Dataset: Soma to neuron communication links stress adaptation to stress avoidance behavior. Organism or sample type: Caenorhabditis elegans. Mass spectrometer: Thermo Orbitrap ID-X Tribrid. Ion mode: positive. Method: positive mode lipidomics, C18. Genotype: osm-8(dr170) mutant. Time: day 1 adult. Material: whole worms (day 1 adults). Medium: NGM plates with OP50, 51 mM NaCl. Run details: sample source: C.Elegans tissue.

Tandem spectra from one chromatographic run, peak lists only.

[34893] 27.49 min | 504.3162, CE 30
-----
88.1120 100
59.0604 70
225.8885 42
191.9862 40
100.1340 39
-----

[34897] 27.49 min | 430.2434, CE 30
-----
88.1122 100
417.0304 43
264.1859 41
134.0904 41
-----

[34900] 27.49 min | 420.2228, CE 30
-----
88.1122 100
99.0441 92
97.0648 73
74.0961 72
115.0743 57
185.8138 56
338.1831 56
-----

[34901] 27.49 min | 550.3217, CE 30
-----
99.0441 100
59.0603 98
97.0650 80
59.5028 71
221.6665 65
-----

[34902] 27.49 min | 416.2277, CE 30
-----
88.1121 100
288.7162 36
210.9566 32
55.5813 31
106.3389 30
73.6699 27
-----

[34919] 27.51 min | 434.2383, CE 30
-----
88.1119 100
74.0962 78
113.0604 52
205.9549 47
-----

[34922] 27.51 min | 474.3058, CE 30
-----
88.1120 100
196.7762 51
303.8730 50
59.0606 50
342.1910 47
67.9931 46
137.1810 46
132.8300 45
284.7168 44
-----

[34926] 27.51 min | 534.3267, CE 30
-----
88.1122 100
59.0602 85
83.0318 75
216.1762 69
93.0606 68
97.0643 67
277.1710 67
184.7807 65
-----

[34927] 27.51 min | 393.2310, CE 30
-----
88.1116 100
143.9431 91
254.9665 89
155.8649 75
-----

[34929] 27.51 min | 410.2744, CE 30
-----
222.0891 100
263.0089 89
354.4009 85
99.9179 83
-----

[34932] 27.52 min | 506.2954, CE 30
-----
88.1121 100
99.0443 48
100.4232 30
-----

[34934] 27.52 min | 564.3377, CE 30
-----
88.1117 100
67.7267 73
160.3997 66
260.7801 63
538.2441 62
-----

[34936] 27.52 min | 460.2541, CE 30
-----
88.1118 100
111.0808 64
240.1305 55
119.0852 53
312.7814 48
59.0605 47
111.0444 46
59.0473 45
-----

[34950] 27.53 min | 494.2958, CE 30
-----
59.0605 100
429.8267 76
97.0641 73
67.0717 57
-----

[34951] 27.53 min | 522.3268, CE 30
-----
88.1120 100
97.0653 92
283.7196 75
59.0605 72
99.0793 70
244.8467 69
-----

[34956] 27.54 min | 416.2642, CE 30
-----
88.1121 100
338.0610 44
121.0909 37
101.0176 36
156.8927 32
-----

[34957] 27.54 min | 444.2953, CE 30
-----
88.1121 100
208.5837 43
124.8761 43
56.0826 41
162.7822 41
122.4265 40
52.1798 39
-----

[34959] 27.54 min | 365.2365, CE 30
-----
260.9349 100
208.0562 93
228.9770 92
205.0957 92
215.2554 91
236.2726 91
91.1182 90
193.9309 88
162.9707 88
293.2367 87
330.2059 85
262.1615 84
88.0115 84
337.1650 84
326.1435 82
244.9097 82
141.9791 81
113.0975 81
114.8954 79
270.0822 78
125.1428 78
233.9444 78
-----

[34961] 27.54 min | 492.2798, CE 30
-----
179.2313 100
59.0603 100
279.6806 91
65.5984 89
96.1992 88
197.4786 87
90.1589 84
276.9435 79
-----

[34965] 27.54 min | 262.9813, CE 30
-----
104.9923 100
132.1389 49
127.0754 32
169.0848 29
-----

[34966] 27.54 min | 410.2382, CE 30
-----
296.9005 100
173.1582 90
59.0352 88
306.1173 87
53.9847 81
-----

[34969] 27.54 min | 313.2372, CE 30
-----
181.0835 100
58.0285 92
114.0112 91
60.9328 84
97.0644 79
-----

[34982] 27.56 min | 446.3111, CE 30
-----
88.1121 100
247.9804 26
273.0665 25
137.0948 23
-----

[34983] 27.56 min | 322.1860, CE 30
-----
57.0335 100
98.9031 85
230.6932 80
95.3575 70
118.3970 66
-----

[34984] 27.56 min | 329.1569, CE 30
-----
88.1117 100
235.2649 77
179.0014 76
291.2438 71
68.0251 69
-----

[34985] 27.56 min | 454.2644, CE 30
-----
152.6812 100
173.9874 100
53.5401 96
214.7843 96
350.8608 95
-----

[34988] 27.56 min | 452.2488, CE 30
-----
165.7253 100
156.0961 85
107.6638 76
-----

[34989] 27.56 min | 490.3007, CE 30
-----
88.1119 100
97.0650 76
99.0439 54
458.5674 45
128.6202 44
138.3403 41
79.4948 41
-----

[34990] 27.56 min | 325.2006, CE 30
-----
123.0802 100
104.0994 86
66.4450 70
128.2574 67
51.8860 50
-----

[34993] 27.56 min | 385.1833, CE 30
-----
88.1120 100
132.6462 61
102.7833 54
153.0904 53
154.7704 51
103.8283 48
-----

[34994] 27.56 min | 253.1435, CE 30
-----
253.1400 100
148.4966 86
97.2039 85
184.8876 85
109.8286 81
139.4436 80
100.8217 77
-----

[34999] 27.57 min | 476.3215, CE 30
-----
88.1119 100
74.0963 93
169.0872 79
59.0603 70
79.0835 52
55.9959 51
436.7679 50
79.9072 44
-----

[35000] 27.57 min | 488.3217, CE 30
-----
88.1116 100
97.0648 53
59.0604 52
185.9352 41
397.0956 36
98.0548 34
65.0615 34
71.0483 31
-----

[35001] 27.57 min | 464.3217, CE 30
-----
99.0440 100
111.0807 95
406.8208 70
435.8546 68
67.0345 66
127.0801 62
220.2278 59
-----

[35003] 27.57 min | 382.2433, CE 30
-----
252.0780 100
102.6256 94
60.5672 93
61.9257 89
172.4920 84
-----

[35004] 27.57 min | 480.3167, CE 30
-----
291.3294 100
361.2487 81
71.6119 79
51.8166 77
76.2169 73
95.2926 73
81.0156 71
-----

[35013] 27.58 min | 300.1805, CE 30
-----
77.2511 100
-----

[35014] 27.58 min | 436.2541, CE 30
-----
74.0965 100
97.0650 97
247.7973 77
282.0199 70
55.9554 67
-----

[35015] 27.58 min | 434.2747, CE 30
-----
88.1121 100
74.0961 49
97.0644 37
55.9401 34
213.7502 32
-----

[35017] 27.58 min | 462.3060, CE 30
-----
88.1121 100
97.0644 68
99.0448 39
273.7194 36
261.8688 36
101.0142 34
85.0644 34
-----

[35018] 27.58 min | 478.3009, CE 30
-----
113.0597 100
99.0439 99
59.0604 91
101.0597 82
202.0588 66
401.2852 63
110.8439 61
172.0144 60
115.8460 58
88.1122 57
-----

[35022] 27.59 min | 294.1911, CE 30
-----
174.2583 100
198.3444 96
72.0705 86
53.2596 84
55.3833 78
97.1333 73
99.2318 73
99.4683 73
-----

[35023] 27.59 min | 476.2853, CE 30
-----
97.0650 100
88.1115 90
135.0446 68
59.0603 68
176.9021 66
295.7848 64
-----

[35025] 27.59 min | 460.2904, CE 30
-----
88.1118 100
119.0857 99
59.0602 95
102.1275 84
60.0382 63
-----

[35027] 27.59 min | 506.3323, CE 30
-----
88.1120 100
99.0441 49
97.0648 39
59.0602 38
123.0807 37
111.9732 29
-----

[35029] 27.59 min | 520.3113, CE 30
-----
99.0441 100
59.0605 100
88.1116 94
200.9881 82
147.9341 75
-----

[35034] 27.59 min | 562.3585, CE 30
-----
97.0648 100
223.1741 78
132.5520 74
63.2908 73
154.3899 71
93.1067 66
223.4442 59
-----

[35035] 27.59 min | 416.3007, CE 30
-----
88.1123 100
408.7056 44
74.0963 44
102.1263 41
59.0598 37
-----

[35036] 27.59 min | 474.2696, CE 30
-----
88.1118 100
368.8741 48
59.0606 46
197.0907 44
-----

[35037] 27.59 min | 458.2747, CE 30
-----
107.0295 100
259.8965 92
88.1121 86
67.5476 79
51.1642 78
431.6013 78
89.5545 78
-----

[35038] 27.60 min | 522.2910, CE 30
-----
88.1121 100
99.0439 100
97.0648 94
492.2218 71
398.3333 69
56.8957 64
152.0873 61
57.9266 54
55.9874 51
-----

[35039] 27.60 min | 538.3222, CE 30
-----
462.0756 100
95.3116 89
-----

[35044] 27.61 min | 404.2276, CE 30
-----
88.1120 100
99.0441 46
144.9454 35
113.0603 32
109.8615 31
-----

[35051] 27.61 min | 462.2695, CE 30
-----
99.0441 100
88.1121 96
102.1275 76
123.0808 60
171.0048 46
313.2279 46
59.0603 42
219.2074 39
-----

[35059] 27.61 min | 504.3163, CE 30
-----
88.1118 100
369.3513 37
97.0641 36
309.1073 35
198.1545 33
-----

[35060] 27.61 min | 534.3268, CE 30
-----
88.1125 100
59.0602 90
97.0642 90
99.0439 81
193.8350 74
75.0173 57
-----

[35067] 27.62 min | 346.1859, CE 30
-----
113.0603 100
88.1120 97
137.0963 74
50.9753 74
233.2933 73
221.0532 71
183.1367 70
-----

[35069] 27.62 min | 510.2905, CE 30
-----
100.9662 100
91.9917 98
505.0171 98
65.0520 94
-----

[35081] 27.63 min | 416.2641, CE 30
-----
88.1119 100
355.1202 43
169.0851 43
111.8934 40
291.2324 40
367.1885 34
-----

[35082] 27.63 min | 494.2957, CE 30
-----
59.0608 100
123.0801 69
84.0843 65
195.9439 65
77.0657 62
-----
